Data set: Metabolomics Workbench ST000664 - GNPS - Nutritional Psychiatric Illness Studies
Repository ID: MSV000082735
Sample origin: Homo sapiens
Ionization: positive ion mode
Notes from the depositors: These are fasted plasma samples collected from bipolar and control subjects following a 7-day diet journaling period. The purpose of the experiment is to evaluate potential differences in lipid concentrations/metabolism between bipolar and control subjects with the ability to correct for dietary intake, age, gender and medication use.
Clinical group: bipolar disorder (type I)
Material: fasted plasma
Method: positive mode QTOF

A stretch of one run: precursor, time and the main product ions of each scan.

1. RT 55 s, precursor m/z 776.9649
-----
87.0492|2
89.0622|1
133.0921|2
177.1112|2
247.2014|3
255.1599|1
275.1617|1
291.2433|1
460.2443|2
539.2286|2
583.2749|3
679.4815|2
768.4626|7
776.9688|100
-----

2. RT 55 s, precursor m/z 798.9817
-----
57.0717|1
115.0778|1
133.0876|2
177.1112|1
217.0280|2
221.1348|3
247.2089|3
262.1324|1
790.4496|3
798.9827|100
-----

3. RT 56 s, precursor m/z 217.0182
-----
83.0527|5
98.9752|19
111.0447|3
111.1190|1
112.9467|2
116.9873|3
155.0772|2
158.0162|11
173.0853|3
174.0922|1
175.9855|1
183.1232|2
202.1212|12
217.0185|100
-----

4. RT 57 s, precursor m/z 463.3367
-----
59.0630|100
195.0396|11
342.0186|7
342.9774|7
358.9792|8
365.1274|11
376.2610|71
380.9542|8
381.1057|8
403.0916|16
403.1446|13
427.3218|10
428.2909|7
446.1163|26
-----

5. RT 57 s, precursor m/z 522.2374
-----
260.9888|6
337.0243|14
393.0854|44
449.1488|100
505.2185|7
522.2393|12
-----

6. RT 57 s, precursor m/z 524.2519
-----
331.1306|15
377.0943|4
387.1895|10
393.0883|4
395.0973|23
433.1552|7
451.1636|100
471.3486|4
507.2290|10
524.2455|12
-----

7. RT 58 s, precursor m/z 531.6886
-----
89.0612|13
133.0849|17
177.1145|9
247.2072|22
291.2245|7
484.3007|5
503.2860|5
513.3184|5
520.3578|12
525.9982|15
526.0241|15
526.3529|15
529.6418|5
531.6904|100
-----

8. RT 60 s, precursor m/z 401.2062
-----
59.0626|100
188.1099|20
202.1248|8
212.0749|8
216.1375|32
216.1576|11
240.1372|6
240.2350|11
281.9802|9
289.0736|12
296.9497|12
296.9614|33
340.9705|10
383.2895|4
-----

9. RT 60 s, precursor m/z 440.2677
-----
57.0737|10
71.0881|23
113.1350|8
180.9800|62
198.9865|53
223.1220|7
311.1037|8
311.1205|37
321.2155|20
339.2246|18
423.2428|36
423.3112|7
423.3424|27
440.2647|100
-----

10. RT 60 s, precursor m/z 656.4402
-----
89.0600|3
133.0857|4
177.1125|5
221.1360|3
247.2060|5
255.1653|2
291.2268|6
309.1982|3
317.2383|2
397.2461|1
441.2757|3
647.9249|15
648.4277|2
656.4350|100
-----

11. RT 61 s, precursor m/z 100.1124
-----
53.0409|4
55.0569|100
83.0870|85
100.1147|60
-----

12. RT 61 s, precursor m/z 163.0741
-----
55.0595|9
73.0700|13
77.0400|49
84.9933|7
89.0587|7
102.9720|32
105.0382|100
145.0657|5
163.0742|57
-----

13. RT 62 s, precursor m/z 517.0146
-----
85.1040|3
89.0573|3
133.0849|6
147.0819|2
165.0901|20
177.1174|9
217.0152|10
397.1277|10
456.9314|4
456.9993|15
511.3418|27
517.0215|100
-----

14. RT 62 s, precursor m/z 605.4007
-----
89.0626|14
124.0809|8
133.0862|23
177.1119|15
217.0185|11
243.1475|8
247.2136|8
291.2324|15
411.0417|11
545.3059|21
599.3907|41
599.7286|18
600.0679|18
605.4034|100
-----

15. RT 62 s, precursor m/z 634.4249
-----
71.0898|1
89.0616|3
121.0647|2
133.0859|4
177.1103|3
247.2130|2
291.2286|3
330.7385|2
467.3575|2
562.8434|3
625.9163|13
626.4119|3
626.4531|2
634.4240|100
-----

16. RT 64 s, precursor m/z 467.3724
-----
141.1329|6
279.2316|12
301.2462|12
347.1420|9
347.1613|19
357.1554|18
389.3466|18
403.3558|56
413.3269|14
431.3497|100
431.3781|14
449.3438|54
449.3797|12
467.3688|75
-----

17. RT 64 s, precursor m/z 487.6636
-----
133.0842|32
177.1091|37
247.2007|44
281.2426|64
291.2410|33
416.3572|82
434.3647|87
434.3730|47
452.3392|44
469.3588|34
470.3091|53
470.3658|60
481.9899|84
487.6642|100
-----

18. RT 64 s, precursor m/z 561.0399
-----
89.0581|11
121.0679|12
133.0784|5
133.0881|9
165.0900|7
177.1051|5
177.1177|6
221.1396|5
247.2024|4
291.2430|9
352.7549|4
501.0156|10
555.3676|46
561.0370|100
-----

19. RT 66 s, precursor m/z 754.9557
-----
85.1046|1
133.0839|3
149.0999|1
175.1058|2
177.1145|3
284.1447|2
291.2343|5
341.1947|1
567.3299|3
613.2917|1
717.3885|2
746.4337|10
752.5403|1
754.9601|100
-----

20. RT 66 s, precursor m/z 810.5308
-----
89.0598|1
133.0860|2
175.0982|1
177.1105|2
221.1389|1
247.2043|1
291.2281|2
291.2449|1
317.2537|1
616.1730|13
650.3983|1
802.0157|7
807.9401|1
810.5292|100
-----

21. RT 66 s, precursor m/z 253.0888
-----
59.0627|45
116.9678|77
134.9781|9
152.9898|3
195.0366|100
253.0866|9
-----

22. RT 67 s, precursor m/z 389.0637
-----
116.9675|32
134.9790|4
152.9912|3
195.0351|100
371.0529|18
389.0658|11
-----

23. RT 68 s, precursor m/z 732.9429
-----
131.0647|4
245.1857|3
732.9361|100
-----

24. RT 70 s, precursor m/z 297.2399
-----
57.0719|6
121.0304|6
122.0341|5
149.0237|100
149.1337|7
150.0272|89
195.0377|5
195.9192|6
196.9183|8
206.0887|19
233.2308|7
279.2344|13
280.1591|34
280.1941|7
-----

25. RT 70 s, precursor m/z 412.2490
-----
100.1129|35
148.8895|23
217.0221|23
218.0151|28
232.9834|95
250.9890|11
292.0199|14
293.0016|100
293.0154|17
352.0414|47
355.1472|14
359.2864|52
359.3100|20
377.3026|43
-----

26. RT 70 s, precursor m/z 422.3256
-----
85.0375|10
144.0981|22
195.0345|9
241.9856|11
256.9996|16
293.0381|23
327.0469|8
349.0929|38
359.3084|9
369.2830|48
377.2855|40
387.3470|9
405.1628|100
405.2454|9
-----

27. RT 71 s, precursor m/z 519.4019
-----
59.0626|8
104.1069|16
105.1075|5
149.1610|13
184.0725|100
185.0851|4
195.0375|29
256.9672|8
313.2698|9
501.2947|9
501.3190|17
501.4111|52
519.4086|48
-----

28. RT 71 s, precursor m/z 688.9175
-----
89.0566|2
494.3253|15
680.4300|30
688.9238|100
-----

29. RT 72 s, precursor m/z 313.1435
-----
59.0623|3
85.1118|5
91.0546|100
118.0848|12
121.0276|6
149.0237|93
205.0858|33
295.2240|37
-----

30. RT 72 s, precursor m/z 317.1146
-----
55.0564|3
95.0593|6
95.0835|4
98.9754|20
152.9266|4
196.9138|18
256.9650|100
264.2375|19
274.9859|7
282.2477|42
282.2686|12
300.2620|41
317.1152|89
-----

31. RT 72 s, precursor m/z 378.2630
-----
83.0869|12
100.1123|100
201.0417|5
216.9716|3
255.9804|8
256.9619|22
257.9693|18
274.9753|4
275.9732|6
279.0930|50
378.2632|36
-----

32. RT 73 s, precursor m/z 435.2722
-----
71.0878|4
165.0248|5
172.1194|4
193.0128|98
211.0226|10
220.0805|6
305.1378|100
314.9907|18
323.1435|19
375.0007|4
417.1537|3
418.3421|3
435.2741|14
-----

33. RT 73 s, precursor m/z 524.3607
-----
133.0861|9
184.0719|9
186.0783|4
193.1304|5
265.1776|8
309.1844|6
339.2881|12
451.1425|3
451.1672|14
461.3618|11
489.3757|11
515.8437|33
515.8561|11
524.3610|100
-----

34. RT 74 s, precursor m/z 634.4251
-----
89.0607|3
133.0878|4
165.0883|2
175.0976|2
177.1133|4
193.1127|2
221.1399|2
273.2311|4
291.2248|5
291.2414|2
335.2718|2
562.8433|6
625.9066|22
634.4273|100
-----

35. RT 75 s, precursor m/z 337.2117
-----
59.0628|100
116.9673|4
195.0388|5
201.0490|15
216.9464|8
277.0255|5
279.0963|51
320.1971|7
337.2097|51
-----

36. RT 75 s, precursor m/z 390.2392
-----
57.0720|7
116.9686|23
117.9703|4
134.9791|4
195.0341|34
196.0376|35
222.1174|4
306.1762|26
330.0160|3
355.2710|10
355.2958|3
362.2384|3
372.0645|18
390.2384|100
-----

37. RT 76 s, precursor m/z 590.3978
-----
87.0416|4
104.1090|9
133.0876|8
146.9792|6
221.1326|6
291.2273|4
385.2749|4
407.2672|5
530.3062|9
531.2512|100
532.3905|8
545.3113|8
555.4377|7
581.8892|17
-----

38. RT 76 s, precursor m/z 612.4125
-----
133.0863|8
279.1068|8
291.2231|13
335.1821|8
539.0828|11
539.1077|16
539.1285|13
559.4246|7
559.4736|6
595.1528|51
595.1752|36
603.8956|7
603.9258|6
612.4179|100
-----

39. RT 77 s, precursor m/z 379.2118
-----
100.1146|24
101.1123|10
149.0282|27
154.9295|16
195.0452|5
196.9420|5
214.9526|100
232.9667|8
256.9562|28
256.9897|6
258.9465|6
258.9546|11
280.0990|13
280.1112|9
-----

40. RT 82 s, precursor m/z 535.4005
-----
116.9679|5
184.0651|12
224.1425|2
256.9513|4
256.9671|4
256.9807|4
339.2573|44
414.9399|16
414.9682|5
499.3694|3
500.3656|8
518.4088|13
535.4041|100
-----

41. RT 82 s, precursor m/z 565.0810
-----
116.9685|5
184.0783|4
195.0363|31
268.9484|6
310.9987|9
329.0045|11
353.0473|3
371.0529|100
565.0837|14
-----

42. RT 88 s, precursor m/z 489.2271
-----
59.0628|38
195.0344|17
237.0877|13
295.0028|8
295.2166|4
392.3552|7
429.1430|3
429.2132|3
429.2489|7
431.2711|3
471.3459|3
471.3810|4
472.3559|2
489.2233|100
-----

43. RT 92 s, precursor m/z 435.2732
-----
193.0140|38
195.0345|5
305.1381|100
314.9872|18
317.1781|24
323.1500|12
375.0049|6
375.1348|5
400.3262|4
417.3279|4
417.3579|3
435.2770|45
-----

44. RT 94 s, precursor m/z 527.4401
-----
59.0627|30
59.0867|1
177.1073|1
184.0740|2
217.0160|2
327.2029|2
328.2006|3
333.1602|3
333.2632|1
467.2020|6
467.2767|2
469.3260|2
510.4128|2
527.4360|100
-----

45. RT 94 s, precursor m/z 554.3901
-----
184.0721|34
478.3295|6
496.3387|100
554.3882|12
-----

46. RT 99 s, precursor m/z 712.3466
-----
459.2458|23
518.3194|100
-----

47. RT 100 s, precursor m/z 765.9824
-----
104.1078|4
313.2752|3
459.2470|35
518.3198|100
765.9866|15
-----

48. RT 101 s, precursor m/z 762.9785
-----
104.1068|6
184.0724|1
431.1818|1
478.2520|1
478.3130|1
478.3409|3
485.7689|1
496.3391|5
515.3091|10
519.3165|1
658.2789|1
679.8824|1
760.5496|1
762.9784|100
-----

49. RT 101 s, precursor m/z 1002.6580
-----
104.1064|1
184.0746|1
459.2570|2
459.2755|2
496.3403|16
518.3220|12
519.3262|1
534.3041|6
535.2933|3
599.4421|4
989.6005|2
991.6659|33
991.7255|2
1002.6505|100
-----

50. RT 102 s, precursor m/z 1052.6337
-----
459.2431|20
496.3242|11
497.3552|10
518.3269|100
519.3178|13
534.2953|36
992.6641|16
993.6648|12
994.6826|15
994.7239|15
1013.6638|23
1016.6385|11
1021.6496|12
1052.6357|29
-----

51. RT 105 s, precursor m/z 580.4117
-----
184.0732|20
504.3425|6
522.3555|100
-----

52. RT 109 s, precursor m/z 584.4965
-----
195.0365|11
251.2001|34
279.2303|12
315.2498|10
371.0530|10
371.2265|35
372.0521|9
391.3565|11
407.3123|15
497.3368|11
524.3237|10
531.4395|43
549.4490|100
567.4592|53
-----

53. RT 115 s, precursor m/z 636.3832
-----
125.0019|1
184.0739|25
556.4539|1
576.1526|1
618.0096|1
634.3313|1
636.3881|100
-----

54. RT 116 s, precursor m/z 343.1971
-----
59.0622|1
105.0333|1
163.0726|3
192.0457|1
217.0136|2
238.9987|13
240.2352|5
240.2676|6
254.2534|3
282.2738|4
282.9765|5
283.2746|1
326.3130|1
343.1938|100
-----

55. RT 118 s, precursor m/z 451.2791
-----
59.0639|61
105.0328|8
176.0499|8
184.0830|8
195.0430|21
254.0634|3
257.1229|3
390.9685|11
391.2183|15
407.2431|19
415.3473|12
416.3460|4
451.2794|100
-----

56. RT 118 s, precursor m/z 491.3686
-----
147.0209|3
165.0309|8
183.0426|12
229.0024|33
379.1070|4
435.1673|100
491.3681|27
-----

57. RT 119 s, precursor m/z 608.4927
-----
104.1081|23
277.2129|18
279.2302|27
295.2285|15
433.1926|13
489.2328|14
492.2740|35
492.3024|12
548.2949|37
548.3248|17
550.3399|12
555.4412|48
573.4524|100
591.4562|76
-----

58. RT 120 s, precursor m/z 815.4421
-----
532.3448|5
535.2083|100
535.3474|6
621.3945|4
815.4426|60
-----

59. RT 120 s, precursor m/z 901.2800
-----
324.9073|9
427.0094|30
445.0207|5
603.0331|41
621.0392|100
621.2028|4
621.4089|29
707.2666|4
-----

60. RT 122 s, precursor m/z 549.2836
-----
59.0627|48
86.1020|6
104.1063|28
105.1121|18
166.0606|6
184.0748|66
185.0754|20
195.0338|12
489.2200|22
490.2375|100
513.4492|6
531.3355|9
531.3641|50
547.6077|10
-----

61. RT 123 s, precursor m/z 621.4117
-----
100.1156|6
185.0771|4
195.0364|6
232.9890|7
427.0190|10
435.1818|5
465.1821|7
466.1832|8
522.3262|4
522.3556|18
546.2969|11
563.4314|6
585.4697|5
621.4070|100
-----

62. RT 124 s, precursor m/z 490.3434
-----
59.0628|26
89.0611|4
116.9684|8
195.0351|6
238.0881|9
317.2599|5
370.2124|8
430.1895|3
431.3289|24
432.3217|12
434.1590|15
455.3071|9
455.3578|16
490.3457|100
-----

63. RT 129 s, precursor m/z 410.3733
-----
59.0628|43
71.0863|2
113.1319|2
115.0752|2
149.0233|44
167.0332|4
261.1484|4
279.1611|4
352.3187|1
375.2521|2
393.2266|14
393.3254|4
410.3734|100
-----

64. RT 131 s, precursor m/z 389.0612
-----
116.9680|31
134.9791|4
195.0362|100
371.0552|22
-----

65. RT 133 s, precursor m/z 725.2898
-----
116.9658|4
195.0351|41
237.0819|100
427.0088|6
621.0182|4
665.1658|7
725.2819|54
-----

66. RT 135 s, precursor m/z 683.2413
-----
116.9687|10
195.0359|100
427.0123|14
683.2445|94
-----

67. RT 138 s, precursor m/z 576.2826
-----
88.0772|15
324.2845|10
377.0813|8
411.1748|11
433.1418|21
433.1667|31
453.1724|9
454.1831|14
456.1652|21
456.1964|17
516.2209|7
558.4576|18
558.4792|7
576.2767|100
-----

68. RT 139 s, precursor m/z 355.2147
-----
295.1948|100
313.2061|12
355.2154|11
-----

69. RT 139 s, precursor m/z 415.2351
-----
295.1944|100
313.2054|16
355.2157|22
-----

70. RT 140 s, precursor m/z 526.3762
-----
60.0816|1
125.0005|1
184.0735|37
185.0769|20
186.0776|12
327.1950|4
327.2114|2
508.3544|1
508.3817|1
509.3951|2
509.4290|2
526.3745|100
-----

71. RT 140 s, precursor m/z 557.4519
-----
195.0369|4
301.2105|100
301.2479|4
335.2283|4
371.2155|6
437.1292|4
437.2027|22
455.2193|4
474.1691|5
497.1677|5
497.2304|5
497.2766|7
499.2880|9
522.4014|4
-----

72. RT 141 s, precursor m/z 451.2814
-----
59.0623|53
195.0359|11
295.2039|3
313.2012|2
352.3269|7
374.3856|10
390.9690|23
415.3205|3
434.1518|16
434.2113|3
451.2815|100
-----

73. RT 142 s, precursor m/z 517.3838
-----
217.0187|16
218.0203|3
218.0332|4
237.1420|11
295.2283|2
296.2010|3
297.1147|2
301.2180|2
303.2226|2
323.2728|4
405.1288|3
457.1898|6
461.1860|8
517.3820|100
-----

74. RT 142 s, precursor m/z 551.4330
-----
59.0636|7
184.0732|7
185.0764|4
232.9855|4
295.1959|100
313.2092|26
413.3275|3
431.1934|5
489.2268|4
491.2249|14
551.4310|91
-----

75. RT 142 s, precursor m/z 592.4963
-----
279.2271|10
295.1922|18
339.2487|10
340.2491|8
389.3421|13
398.3390|46
461.3443|7
461.3613|9
532.2667|11
534.3553|12
539.4406|7
551.4295|12
557.4564|100
575.4639|66
-----

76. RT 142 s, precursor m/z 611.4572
-----
279.2314|18
280.2341|16
295.1959|100
313.2066|23
355.2155|14
404.3563|19
524.3484|12
524.3715|36
551.4281|75
551.4532|29
558.4512|28
558.4741|16
576.4641|65
594.4759|66
-----

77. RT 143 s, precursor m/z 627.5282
-----
59.0626|9
104.1102|4
237.0832|3
507.2453|4
567.3094|2
569.4090|2
574.4718|2
591.3345|4
592.4941|4
627.5267|100
-----

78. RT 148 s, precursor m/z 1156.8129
-----
503.2514|2
524.3711|9
546.3503|12
547.3590|2
562.3263|54
1156.8022|100
-----

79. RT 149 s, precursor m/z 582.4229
-----
184.0742|14
506.3607|9
524.3704|100
582.4232|10
-----

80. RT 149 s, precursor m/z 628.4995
-----
89.0617|2
133.0847|4
177.1133|2
285.2819|2
295.2255|2
346.0220|2
415.2514|3
465.2355|8
487.2803|13
546.3571|23
568.3364|3
593.4837|3
611.4742|18
628.4938|100
-----

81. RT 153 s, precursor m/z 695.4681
-----
100.1139|4
104.1076|4
321.2095|8
413.2570|14
554.3350|43
554.8372|4
562.3174|4
580.5344|32
605.1964|5
634.4403|3
635.4732|100
-----

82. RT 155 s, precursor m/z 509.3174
-----
116.9682|14
195.0362|100
492.2955|4
509.3151|11
-----

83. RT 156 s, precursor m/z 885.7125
-----
321.2091|53
339.2169|8
603.4631|100
867.5079|4
-----

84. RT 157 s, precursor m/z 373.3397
-----
59.0633|100
373.3426|37
-----

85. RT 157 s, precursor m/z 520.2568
-----
147.0208|9
175.0144|4
184.0667|4
241.0627|4
321.0258|44
377.0927|100
433.1489|46
447.1693|7
503.2321|84
503.3956|5
503.4291|5
520.2603|24
-----

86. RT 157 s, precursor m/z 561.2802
-----
59.0625|10
195.0330|2
305.2406|1
321.2114|5
441.1468|1
479.1958|2
479.2152|5
501.1037|2
501.1805|3
501.1996|5
501.2631|3
501.2885|5
543.4760|3
561.2847|100
-----

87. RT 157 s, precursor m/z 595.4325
-----
279.2294|4
301.1472|3
316.1991|3
391.3601|5
401.1934|53
405.3723|4
435.3477|6
535.1714|3
542.4528|4
559.4679|22
560.4772|50
577.4782|44
578.4885|17
595.4315|100
-----

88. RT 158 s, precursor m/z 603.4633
-----
321.2104|100
323.2737|6
339.2185|11
434.1653|7
439.1721|3
483.2108|4
543.2418|6
603.4650|84
-----

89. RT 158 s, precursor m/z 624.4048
-----
59.0643|100
184.0752|22
232.9808|22
504.2385|22
504.2971|35
520.2017|21
553.4658|28
562.3036|22
562.3293|51
564.1680|22
564.1926|61
606.4944|27
607.2939|30
607.4521|34
-----

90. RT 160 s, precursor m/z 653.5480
-----
59.0630|10
337.0242|3
393.0895|6
459.2341|4
525.1733|14
581.2429|62
636.2833|5
637.3022|100
653.5429|96
-----

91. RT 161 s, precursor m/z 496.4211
-----
85.1028|2
89.0623|6
104.1090|4
133.0846|10
177.1111|9
184.0747|21
283.1769|25
285.2819|5
313.2703|3
329.3041|3
478.3195|3
479.3924|50
479.4198|11
496.4228|100
-----
